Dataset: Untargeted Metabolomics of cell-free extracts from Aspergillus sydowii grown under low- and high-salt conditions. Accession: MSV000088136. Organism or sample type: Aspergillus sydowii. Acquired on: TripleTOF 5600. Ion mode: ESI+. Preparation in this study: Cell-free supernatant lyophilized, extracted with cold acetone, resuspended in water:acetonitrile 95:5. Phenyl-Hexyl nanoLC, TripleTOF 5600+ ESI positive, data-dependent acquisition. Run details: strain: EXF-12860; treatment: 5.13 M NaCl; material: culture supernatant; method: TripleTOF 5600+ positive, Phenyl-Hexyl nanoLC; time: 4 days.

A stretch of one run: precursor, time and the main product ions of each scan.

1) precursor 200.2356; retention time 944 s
57.0732:24 71.0864:33 85.1035:53 97.9728:19 99.1196:41 111.1154:43 112.1183:57 113.1336:28 114.9876:22 127.1464:28 128.9495:29 140.9913:18 141.9566:45 147.1203:14 154.0589:19 158.9738:100 182.1544:13 183.2090:61

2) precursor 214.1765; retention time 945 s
84.9609:7 135.1154:6 140.9996:19 158.0256:42 161.1293:7 169.1588:5 173.0064:22 196.1366:6 197.1530:100 214.1783:57

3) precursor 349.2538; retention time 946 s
113.0949:10 137.1310:6 139.1077:5 149.0949:6 155.1092:7 183.1326:5 185.1184:9 193.1246:9 211.1374:13 231.2164:6 259.2028:5 277.2134:58 295.2260:100 303.0699:11 313.1975:9 313.2315:21 331.1679:12 331.1994:9

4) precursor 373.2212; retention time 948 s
73.0481:5 266.9995:10 268.0015:5 268.9953:42 357.0659:100

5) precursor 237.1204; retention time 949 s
123.0054:5 173.1022:4 179.0688:6 191.1179:100 195.0967:9 195.9174:7 195.9947:4 217.1390:39 219.0817:16 219.1273:7 219.1594:41

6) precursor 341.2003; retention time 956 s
114.0568:4 145.0509:5 182.1171:100 202.1095:6 295.0641:6 295.1083:6 295.1344:6 295.2039:23 323.0126:11 323.0598:4 323.1866:17

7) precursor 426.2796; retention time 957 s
81.0358:11 123.0433:7 140.0687:18 195.0370:5 213.0352:11 240.1574:53 245.1626:6 269.0594:5 269.0715:6 284.1855:8 300.1777:7 362.1197:5 362.1734:5 367.1717:16 368.1888:13 385.1470:26 408.2798:15 426.2842:100

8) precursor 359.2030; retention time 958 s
121.0648:42 123.1127:14 133.0823:9 133.0923:16 165.0882:46 177.1096:10 202.1114:23 209.1207:30 267.0769:8 271.1038:12 271.2522:21 271.2669:63 291.1039:10 301.1353:8 323.0268:20 323.1206:17 341.2374:11 359.2043:100

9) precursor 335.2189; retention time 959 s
123.0789:29 143.0944:10 207.1387:12 281.2356:43 289.1024:44 299.2031:60 317.1815:46 317.2000:100 317.2317:15

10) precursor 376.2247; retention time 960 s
120.0567:32 121.0664:4 123.1133:4 133.0869:2 146.0750:3 165.0897:11 177.1124:2 202.1290:3 209.1089:3 209.1291:3 270.9854:2 315.1620:3 330.1421:2 340.1828:1 359.2072:24 360.0687:2 376.2224:100

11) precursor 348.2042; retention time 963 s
145.0934:26 156.1081:25 163.1156:18 189.1234:45 211.0690:18 257.1684:20 275.1982:33 276.1993:65 277.2032:55 294.2159:92 295.2143:35 302.0762:25 302.2601:25 330.1774:42 330.2523:24 331.1433:29 331.1629:24 348.2093:100

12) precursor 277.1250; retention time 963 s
115.0409:5 157.0468:100 188.9806:4 203.0916:31 213.0795:5 217.1383:7 219.1547:6
